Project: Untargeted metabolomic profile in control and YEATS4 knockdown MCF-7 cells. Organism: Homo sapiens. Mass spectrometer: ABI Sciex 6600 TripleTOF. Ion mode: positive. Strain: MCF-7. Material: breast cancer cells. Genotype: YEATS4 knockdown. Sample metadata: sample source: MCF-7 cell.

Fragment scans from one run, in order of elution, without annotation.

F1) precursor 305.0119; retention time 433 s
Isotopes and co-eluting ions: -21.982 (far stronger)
```
287.0003	26
270.1049	26
244.1150	26
243.1477	26
224.0919	26
214.0992	26
199.0931	26
184.9664	26
156.0789	39
150.0666	26
142.9549	100
136.0469	13
130.0895	13
129.0736	13
124.9416	26
124.0760	13
112.0901	26
110.0757	26
96.8579	13
88.0459	39
84.0453	26
72.0805	13
```

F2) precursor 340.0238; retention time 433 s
```
220.9578	13
196.9612	55
181.0689	24
156.0930	17
155.0885	17
136.9352	100
136.0666	52
135.0603	9
131.0482	24
130.0574	13
123.0574	94
113.0339	9
112.0410	9
107.9948	9
97.0322	9
84.0505	9
76.0399	9
73.0875	13
72.0805	13
70.0676	9
56.0501	13
44.0513	9
```

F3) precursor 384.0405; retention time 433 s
```
269.9964	30
262.9604	10
254.9772	10
251.9946	15
234.1039	15
216.0965	10
204.9858	10
196.9572	10
180.9819	20
172.0262	20
167.0908	5
158.9575	5
156.9985	5
136.0682	15
126.0973	5
123.0590	25
112.0559	100
110.0742	5
97.0364	10
80.0510	5
71.0474	5
59.0521	10
```

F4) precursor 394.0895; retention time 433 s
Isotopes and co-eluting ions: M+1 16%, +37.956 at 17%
```
201.1029	5
195.1154	5
182.0802	5
173.9819	5
165.0894	5
163.0661	9
148.0402	5
145.0528	5
134.0479	100
130.0558	5
127.0428	9
123.0574	5
116.0405	24
113.0459	5
112.0588	5
109.0284	9
98.9898	14
98.0649	5
88.0407	19
85.0170	5
74.0264	19
46.0652	9
```

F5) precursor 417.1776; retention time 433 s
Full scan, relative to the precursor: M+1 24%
```
417.1748	18
399.2112	18
284.1315	18
196.9592	18
187.0845	9
180.0869	18
176.0157	9
170.0632	18
159.0780	9
155.0832	44
147.1166	9
141.0708	9
134.0479	18
129.1024	9
127.0887	18
118.8673	9
116.0723	9
110.0757	9
102.0615	9
88.0433	9
86.0959	9
70.0688	100
```

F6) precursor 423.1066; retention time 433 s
```
247.1082	67
224.1466	33
219.1087	33
196.9631	33
176.9324	33
163.0553	33
162.0304	33
155.0885	33
153.1832	33
148.0625	67
145.0545	33
140.0211	33
136.0633	67
129.0561	33
127.0570	67
114.9922	67
102.0572	33
98.9870	33
98.0399	33
97.0322	100
85.0287	67
70.0676	33
```

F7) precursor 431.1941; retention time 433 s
```
374.1681	100
329.1746	67
213.0907	67
199.1189	33
194.1077	67
187.0749	67
173.0988	67
170.0485	33
169.1006	67
167.0490	33
155.0902	100
151.0599	33
147.1234	33
141.1075	67
129.1072	33
127.0950	33
122.0772	33
98.9772	33
85.9786	33
84.0453	33
70.0664	67
55.9386	33
```

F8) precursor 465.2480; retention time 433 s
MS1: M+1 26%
```
465.2508	97
317.1269	11
262.1588	100
247.1038	11
245.1305	11
204.0954	6
201.1228	6
186.0882	6
175.1219	6
170.0650	6
168.0313	6
158.0957	6
138.0607	6
129.1104	6
126.0563	6
122.0617	6
118.0871	11
112.0856	6
104.9467	6
72.0781	6
70.0652	6
60.0433	6
```

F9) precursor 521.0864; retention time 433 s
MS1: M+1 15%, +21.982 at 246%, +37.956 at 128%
```
465.2538	18
359.0143	62
269.9710	9
262.1565	9
261.0518	45
245.7602	9
245.1085	9
243.0381	18
240.2549	9
225.0228	27
202.0067	9
196.9651	87
189.0155	9
163.0589	9
145.0494	27
136.0453	9
127.0491	9
123.0543	9
98.9898	100
85.0352	9
80.9500	9
67.0021	9
```

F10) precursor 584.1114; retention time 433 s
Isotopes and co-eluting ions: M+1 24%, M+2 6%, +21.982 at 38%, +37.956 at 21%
```
324.0720	44
112.0529	100
```

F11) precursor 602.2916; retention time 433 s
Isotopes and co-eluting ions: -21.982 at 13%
```
584.2176	21
408.2472	21
407.2483	21
374.1681	100
325.0695	21
324.0745	53
227.1104	32
222.0768	11
209.1456	11
199.0851	11
194.0588	11
181.0822	11
180.0944	11
167.9475	11
126.0578	11
112.0529	43
98.1318	11
97.0295	32
87.1017	11
70.0688	11
63.9299	11
45.9061	11
```

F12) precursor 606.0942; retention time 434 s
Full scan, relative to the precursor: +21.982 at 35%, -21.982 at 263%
```
602.3390	5
588.0999	5
444.0246	24
374.1681	5
346.0509	100
134.0365	7
```

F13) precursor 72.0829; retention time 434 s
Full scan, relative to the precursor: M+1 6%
```
70.0676	43
69.4420	43
68.3328	43
66.9769	43
65.8282	43
64.4072	43
63.6874	43
62.6242	43
58.2782	43
57.6192	43
57.0563	50
56.0491	50
55.6018	43
54.6044	43
53.6913	43
52.6440	43
52.4606	43
52.3345	43
52.1040	43
50.1406	43
50.0163	43
42.0377	100
```

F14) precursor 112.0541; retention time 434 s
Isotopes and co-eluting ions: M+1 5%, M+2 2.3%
```
112.0530	17
106.1408	4
95.0258	100
94.0406	17
84.0634	4
83.0358	4
70.0477	4
69.0444	17
68.0137	12
67.0298	21
52.0188	8
43.0312	8
42.0359	17
40.0196	4
```

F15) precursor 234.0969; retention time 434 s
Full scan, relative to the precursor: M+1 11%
```
123.0590	100
84.0467	10
80.0511	4
56.0501	8
```

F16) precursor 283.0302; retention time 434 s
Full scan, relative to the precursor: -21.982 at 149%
```
185.0449	21
123.0606	100
120.9696	90
84.0428	7
80.0523	12
```

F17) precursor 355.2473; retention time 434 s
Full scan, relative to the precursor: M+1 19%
```
287.9107	6
204.0434	12
182.0860	6
134.0383	9
120.9742	6
119.0191	6
84.0815	100
70.0665	6
```

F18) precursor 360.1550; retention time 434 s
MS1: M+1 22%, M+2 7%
```
342.1225	4
263.1042	6
245.0889	4
231.1012	4
227.1106	4
213.0950	4
209.0970	6
185.1023	10
167.0873	8
148.0643	6
141.1076	4
109.0314	4
84.0841	4
70.0665	100
```

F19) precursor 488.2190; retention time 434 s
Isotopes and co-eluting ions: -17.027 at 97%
```
470.2206	50
341.1562	100
324.1329	50
316.1293	50
245.1241	25
244.1415	25
243.0470	25
241.0835	50
240.1113	25
224.8817	25
213.0888	25
212.1114	50
209.0381	25
199.1071	25
195.0802	50
185.2055	25
181.0539	25
173.0601	25
168.9892	25
148.0626	25
133.0605	25
70.0724	50
```

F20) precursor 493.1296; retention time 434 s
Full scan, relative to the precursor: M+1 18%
```
324.0696	5
170.0615	100
112.0530	30
72.0818	25
```

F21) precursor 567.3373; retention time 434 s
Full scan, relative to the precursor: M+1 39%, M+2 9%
```
567.3337	64
550.1298	5
438.2837	7
438.1130	7
355.2035	17
337.2014	9
310.1905	100
213.1299	9
195.1215	9
177.0410	7
170.0615	9
```

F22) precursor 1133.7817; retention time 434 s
```
1131.6351	19
1131.5027	25
1131.3514	46
1131.2239	19
699.3744	25
570.3235	19
569.3372	19
568.3350	54
567.3270	31
498.3051	19
497.2923	51
489.2737	19
488.2546	49
471.2390	19
470.2419	42
355.2141	25
310.1905	62
288.1302	12
273.1741	19
272.1716	100
226.1247	31
213.1299	19
```

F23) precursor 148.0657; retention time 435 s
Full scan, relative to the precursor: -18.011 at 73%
```
106.9123	4
102.0586	4
88.0234	4
85.0506	24
84.0466	100
74.0070	4
58.0670	4
57.0540	4
56.0511	13
42.0440	4
41.0386	9
```

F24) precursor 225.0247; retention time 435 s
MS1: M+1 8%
```
208.1873	10
179.1262	10
136.0304	14
124.0273	10
111.0079	14
98.9883	24
97.0280	10
96.0834	92
90.0190	100
89.0337	5
88.0234	19
84.0427	10
83.0011	19
82.0665	5
79.0544	5
74.0880	5
73.0225	5
72.0423	10
70.0734	10
60.9922	5
57.0519	5
56.0542	5
```

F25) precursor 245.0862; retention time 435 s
```
184.0786	50
171.1295	25
166.0731	25
156.0156	25
142.0404	100
134.0267	25
116.0373	50
114.0386	50
113.0398	25
112.0528	25
108.0444	25
102.9678	25
102.0117	25
101.0078	25
98.9911	25
96.0848	50
88.0208	25
84.0466	75
80.0497	50
70.0664	100
67.9973	25
46.0137	25
```

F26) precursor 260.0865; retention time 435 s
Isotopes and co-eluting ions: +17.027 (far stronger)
```
168.0694	22
157.0495	11
155.1146	11
152.1152	11
136.0435	11
135.0781	11
130.0878	11
127.0411	22
125.0059	11
110.0800	11
109.0400	11
106.1117	11
104.1133	44
98.9771	100
97.0280	11
94.0623	11
86.0959	22
85.0299	11
84.0466	11
80.9765	11
71.0355	11
60.0836	11
```

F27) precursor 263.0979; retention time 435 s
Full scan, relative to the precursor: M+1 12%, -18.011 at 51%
```
263.0946	7
182.0440	5
181.0669	9
164.0418	5
157.0600	5
139.0565	5
136.0517	5
134.0478	24
116.0388	9
102.0557	39
88.0432	11
85.0960	5
84.0466	100
74.0264	17
70.0322	7
56.0521	5
40.9621	5
```

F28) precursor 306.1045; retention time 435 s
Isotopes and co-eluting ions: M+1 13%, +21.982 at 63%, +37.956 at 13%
```
243.0532	7
203.0706	7
197.0636	15
186.0305	9
185.0599	39
182.0554	11
181.0631	7
179.0528	7
177.0370	13
164.0418	7
159.0441	7
157.0671	7
148.0658	53
136.0419	15
131.0497	56
130.0525	76
102.0586	55
88.0419	100
84.0466	80
76.0423	7
70.0299	26
46.0661	7
```

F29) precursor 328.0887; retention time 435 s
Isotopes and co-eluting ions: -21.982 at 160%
```
311.0619	75
310.2197	50
292.1297	50
285.0819	75
254.1451	50
236.1336	50
199.0354	100
181.0272	75
180.0716	75
171.0358	50
170.0502	50
156.0314	75
152.0355	75
148.0675	50
139.0432	50
130.0557	50
98.9883	75
89.0629	25
88.0445	25
84.0440	75
76.0423	25
70.0311	75
```

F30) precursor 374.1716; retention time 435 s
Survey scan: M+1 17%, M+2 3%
```
277.1133	7
259.1070	39
245.1281	7
241.0919	24
227.1124	16
199.1187	39
197.1109	7
148.0658	10
136.0648	7
130.0493	7
125.0499	7
123.0589	10
84.0517	7
70.0675	100
46.0661	10
```

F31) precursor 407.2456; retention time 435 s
```
407.2423	40
310.1949	80
223.8856	20
213.1295	100
199.1107	20
195.1212	60
193.0712	20
181.0177	20
170.0374	20
168.0986	20
151.9090	20
147.1199	20
136.0665	20
134.8969	20
130.0846	20
126.0593	80
123.0589	40
116.0797	20
112.0573	20
98.0621	20
70.9467	20
70.0675	100
```

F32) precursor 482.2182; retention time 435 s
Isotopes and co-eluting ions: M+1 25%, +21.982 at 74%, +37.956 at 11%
```
467.0072	29
431.2677	29
362.0240	29
336.1565	43
310.1850	29
291.6927	29
232.0140	14
227.8436	14
221.0996	14
219.9872	14
204.0892	100
186.0842	14
168.0712	29
156.0823	14
145.0628	14
135.1206	14
133.0652	58
126.0609	58
123.0604	29
84.0466	29
70.0687	14
45.9384	14
```

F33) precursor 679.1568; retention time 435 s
```
679.1656	22
662.1332	22
557.1160	15
540.0657	48
539.0766	30
500.0816	80
486.2437	15
428.0575	49
388.1631	30
387.1670	37
384.1615	15
378.1582	15
348.0797	100
332.0644	15
316.1313	22
227.0764	15
221.1205	22
204.0973	15
136.0665	37
120.0684	15
86.0959	15
74.0626	22
```

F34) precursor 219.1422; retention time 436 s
```
189.0580	7
161.0837	7
156.1123	14
153.9251	7
146.0311	7
131.0643	7
130.0895	21
128.0761	14
112.0113	7
110.0654	7
108.9359	7
106.1060	7
98.9800	21
85.0300	7
84.0827	100
82.0717	7
78.9833	14
72.0805	14
71.0628	7
70.0653	7
67.0596	7
57.0690	7
```

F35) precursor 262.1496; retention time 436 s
```
202.9847	8
184.9741	93
182.0840	5
166.9600	5
158.9557	14
147.1149	5
142.0439	8
130.0959	5
129.1104	8
114.0417	5
98.9884	11
86.0999	30
84.0814	100
71.0770	8
70.0688	5
60.0836	8
```

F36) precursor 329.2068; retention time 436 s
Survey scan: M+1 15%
```
329.2026	45
312.1736	15
276.1576	4
255.1545	14
250.1797	4
215.1183	18
212.1501	5
175.1238	67
158.0993	12
155.0868	15
152.0876	9
140.0827	7
130.1007	5
127.0919	47
116.0738	16
115.0887	4
114.1048	13
112.0886	9
98.9842	21
84.0827	4
70.0664	100
60.0553	6
```

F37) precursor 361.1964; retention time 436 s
```
361.1985	30
329.2026	44
326.1625	44
255.1545	30
254.1296	30
237.1088	30
215.1183	30
198.9503	74
189.1644	30
187.0749	30
175.1182	100
159.0815	59
158.0975	44
153.0423	15
152.0356	15
150.0545	15
141.0741	15
136.0633	44
130.0991	30
127.0935	30
123.0605	30
70.0700	44
```

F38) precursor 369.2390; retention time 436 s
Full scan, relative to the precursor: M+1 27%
```
369.2423	50
352.2166	38
351.2230	25
307.9296	25
307.2296	25
254.1767	38
237.1456	25
213.1297	38
209.1518	25
157.1165	25
142.9482	25
140.0777	13
139.1179	13
135.1240	13
129.1024	13
122.9842	13
116.0738	13
112.0559	100
98.0608	13
83.0626	13
73.0875	13
70.0688	63
```

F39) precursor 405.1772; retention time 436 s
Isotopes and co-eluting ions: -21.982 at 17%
```
388.1995	67
387.1674	67
241.0877	100
240.1046	67
230.1193	67
212.1072	67
160.9285	33
148.0659	100
147.0825	67
136.0683	33
130.0511	67
129.1056	67
122.0586	33
114.0762	33
112.0589	33
110.0727	33
109.0739	33
106.0351	33
102.0587	100
84.0479	67
83.0652	33
72.0829	33
```

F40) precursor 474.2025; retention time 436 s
```
474.2087	80
456.1983	40
430.2502	40
397.1528	40
352.2034	100
341.1560	40
262.1156	40
228.1112	40
212.1133	40
193.0792	40
189.0890	80
171.0819	40
161.0997	80
155.0920	40
145.0545	20
143.0876	40
116.0738	40
106.0553	40
102.0558	40
97.0336	40
74.0615	60
70.0688	100
```

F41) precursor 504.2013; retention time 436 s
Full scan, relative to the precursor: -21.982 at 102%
```
504.1949	100
487.1743	7
486.2627	7
389.1637	14
352.2113	7
289.0993	14
250.0930	7
213.1338	4
212.0847	4
209.0969	4
203.0588	4
197.9466	4
197.0637	4
190.1030	4
174.1673	4
171.9949	4
147.0842	4
136.0683	7
129.1024	7
126.0499	4
97.0350	4
94.9805	4
```

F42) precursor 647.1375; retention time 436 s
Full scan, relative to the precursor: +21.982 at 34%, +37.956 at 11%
```
504.2202	17
387.0678	17
346.0614	26
325.0468	9
324.0695	100
323.0835	9
312.9264	9
310.1952	9
308.9613	9
308.1171	17
305.1296	9
303.7466	9
290.7696	9
283.0310	9
251.1476	9
236.0108	9
235.0014	9
231.1737	9
227.1062	17
223.0874	9
152.0547	9
112.0514	92
```

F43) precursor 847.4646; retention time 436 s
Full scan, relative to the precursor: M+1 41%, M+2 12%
```
847.4606	100
469.3095	1
459.7652	1
393.1885	1
386.0482	1
374.3258	1
369.6529	1
366.1432	1
346.0405	1
328.1427	1
324.0745	1
319.1800	1
301.1363	1
300.9242	1
283.0168	1
259.0077	1
225.8330	1
224.7657	1
198.1285	1
159.9424	1
153.9826	1
128.8949	1
```

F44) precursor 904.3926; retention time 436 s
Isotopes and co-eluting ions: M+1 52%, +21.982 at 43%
```
847.4647	79
657.2501	57
648.3488	8
644.0724	8
613.2772	30
451.2261	100
433.2024	8
366.1540	12
292.1204	12
274.1062	8
248.1366	36
204.0914	8
```

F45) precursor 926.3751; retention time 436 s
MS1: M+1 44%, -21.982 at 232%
```
926.3685	100
904.3819	8
746.0271	8
635.2787	17
495.2477	4
491.4363	4
473.0710	4
469.0356	4
451.2231	8
433.1965	4
421.7139	4
346.0431	4
341.7585	4
337.1935	4
292.1108	4
248.1366	4
193.0616	4
186.9115	4
184.8976	4
164.8133	4
137.1013	4
135.0129	4
```

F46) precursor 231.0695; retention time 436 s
```
214.0067	50
167.9202	43
163.0158	43
161.0284	43
157.8043	43
156.9422	43
155.0168	43
154.1326	43
139.1842	43
116.0753	50
98.9898	50
96.0477	50
95.0518	50
91.8794	43
90.8785	43
88.0446	50
86.1012	43
85.0326	43
84.0454	43
83.0639	43
82.9448	43
70.0735	100
```

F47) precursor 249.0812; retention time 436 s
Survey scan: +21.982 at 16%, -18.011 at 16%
```
185.0563	10
168.0386	10
158.9521	10
150.0218	15
143.0406	10
134.0496	26
126.0294	10
124.0447	21
116.0359	31
115.0887	10
110.0742	10
99.0108	10
98.0288	10
97.0433	10
88.0407	100
74.0264	15
73.0851	26
72.0817	26
70.0311	74
46.0328	10
44.0504	5
43.0192	10
```

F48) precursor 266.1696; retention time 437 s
```
136.0650	75
128.0761	50
126.0626	25
124.0431	25
123.0824	50
122.0741	25
121.0298	25
115.0540	25
112.0410	25
104.1090	100
88.0367	50
87.0479	25
85.0287	25
78.9845	50
75.0420	25
73.0863	25
71.0095	25
70.0711	25
60.0814	25
59.0500	25
56.0490	50
43.0257	25
```

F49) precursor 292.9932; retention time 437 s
```
245.1438	100
239.9827	50
227.1232	50
180.1265	50
177.0016	100
163.0643	50
160.0615	50
150.9493	50
149.0371	50
145.0342	50
138.0673	50
132.0702	50
131.9184	50
130.0863	50
112.0812	50
104.0216	50
99.0402	50
85.0300	50
84.0840	50
83.0652	50
72.0793	100
70.0653	100
```

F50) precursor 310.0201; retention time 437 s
```
226.0844	10
213.1297	8
189.0619	8
181.0557	8
180.0718	10
177.0016	100
164.0276	27
158.9894	8
146.0090	13
144.0374	8
130.0543	13
127.0729	8
126.0578	8
118.0154	17
116.0193	10
101.0616	10
97.0350	8
84.0505	21
78.0195	78
76.0227	35
70.0664	13
58.9949	10
```

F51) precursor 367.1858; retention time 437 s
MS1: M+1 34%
```
323.0936	67
244.1656	100
216.1337	67
205.1247	67
187.1210	100
176.9997	67
176.1500	67
155.0920	67
153.0650	67
152.0599	67
130.0511	33
128.0793	67
127.0919	33
112.0529	33
110.0595	33
102.0558	33
80.9804	33
78.0208	33
76.0276	33
70.0664	33
60.0477	33
57.0679	33
```

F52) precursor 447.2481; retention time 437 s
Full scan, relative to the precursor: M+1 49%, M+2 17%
```
447.2436	100
429.2247	37
222.1020	37
179.0549	19
176.1482	19
175.1238	37
171.0635	19
170.0577	37
157.0954	37
149.0320	74
147.1217	19
129.0737	37
123.0418	19
112.0574	56
110.0757	19
99.0919	19
97.0323	19
85.1026	37
84.0853	37
72.0889	19
71.0841	37
70.0676	37
```

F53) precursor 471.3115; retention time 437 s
```
471.3119	47
453.1866	11
447.2465	11
435.1790	11
374.1681	11
372.2487	11
291.1316	17
273.1206	17
238.0815	11
225.0945	31
208.0618	11
176.0717	6
171.0176	6
170.0632	6
156.0789	6
147.0808	6
136.0584	6
130.0575	11
112.0589	6
110.0624	6
84.0466	11
72.0805	100
```

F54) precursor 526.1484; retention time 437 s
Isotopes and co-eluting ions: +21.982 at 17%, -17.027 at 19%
```
526.1493	50
451.1156	50
433.1351	50
397.0968	50
380.0768	75
305.0436	100
297.0822	50
235.0381	75
231.0540	75
219.0588	25
215.0421	25
211.0299	25
204.0392	50
203.0568	25
187.0576	25
186.0287	25
179.0568	25
177.0353	25
170.1824	25
170.0614	25
152.0356	25
72.0817	50
```

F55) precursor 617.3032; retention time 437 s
```
617.3071	100
599.2010	10
586.3427	10
555.8170	10
532.1818	10
526.2589	10
503.8731	10
453.1237	9
444.1816	10
397.0716	10
376.6570	10
375.7138	10
375.3162	9
374.1464	9
373.2037	10
373.0897	10
348.0852	20
333.7109	10
277.0388	20
276.1155	10
122.0601	10
74.0639	10
```

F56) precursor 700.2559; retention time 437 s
```
700.2662	100
640.2867	14
619.2360	14
617.3105	29
602.2908	14
582.6799	14
550.8186	14
537.9552	14
524.1107	12
523.1395	12
521.1709	12
519.9621	12
518.1274	12
518.0187	12
516.0119	12
515.5012	14
469.0660	14
440.7731	12
296.0947	14
231.8601	14
228.2428	14
221.0915	14
```

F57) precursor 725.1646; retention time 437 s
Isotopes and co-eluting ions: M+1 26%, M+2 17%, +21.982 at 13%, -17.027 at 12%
```
709.3774	4
700.3815	13
700.2737	8
658.1799	4
622.3068	4
596.0162	4
513.0663	4
497.2544	4
434.1301	4
423.7278	4
420.0935	4
402.0185	4
386.4598	4
386.0703	17
378.0875	8
362.0163	4
348.0774	4
312.3871	4
184.0806	100
70.0676	8
```

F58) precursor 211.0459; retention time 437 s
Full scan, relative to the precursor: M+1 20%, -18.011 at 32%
```
194.0883	50
128.0221	50
114.0538	43
113.1236	100
109.0680	50
108.0475	50
107.0956	50
96.0850	50
89.1214	50
82.0679	43
79.0583	43
77.9997	43
75.9272	43
73.0815	43
71.0747	43
70.0665	50
69.0760	50
67.9198	43
67.0862	43
59.0737	43
46.0653	43
45.9594	43
```

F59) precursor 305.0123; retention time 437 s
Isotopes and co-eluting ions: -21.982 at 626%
```
286.9934	22
270.0866	22
243.1325	22
232.1235	22
215.0917	22
156.0755	33
150.0598	33
142.9499	100
138.0575	22
135.1224	22
130.0527	22
124.9432	44
112.0931	22
110.0772	22
88.0420	22
82.0615	11
74.0083	11
72.0830	22
71.0534	11
70.0712	11
60.0401	11
46.0672	22
```

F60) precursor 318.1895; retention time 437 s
```
318.1942	100
301.1609	100
273.1649	75
213.1257	50
212.1175	50
210.0919	50
209.0990	50
203.1630	75
195.0783	50
185.0870	50
184.1093	50
158.0623	50
116.0738	50
115.0872	50
110.0654	25
100.0779	50
95.0669	25
84.0454	25
79.0533	25
71.0522	25
70.0676	75
46.0634	50
```
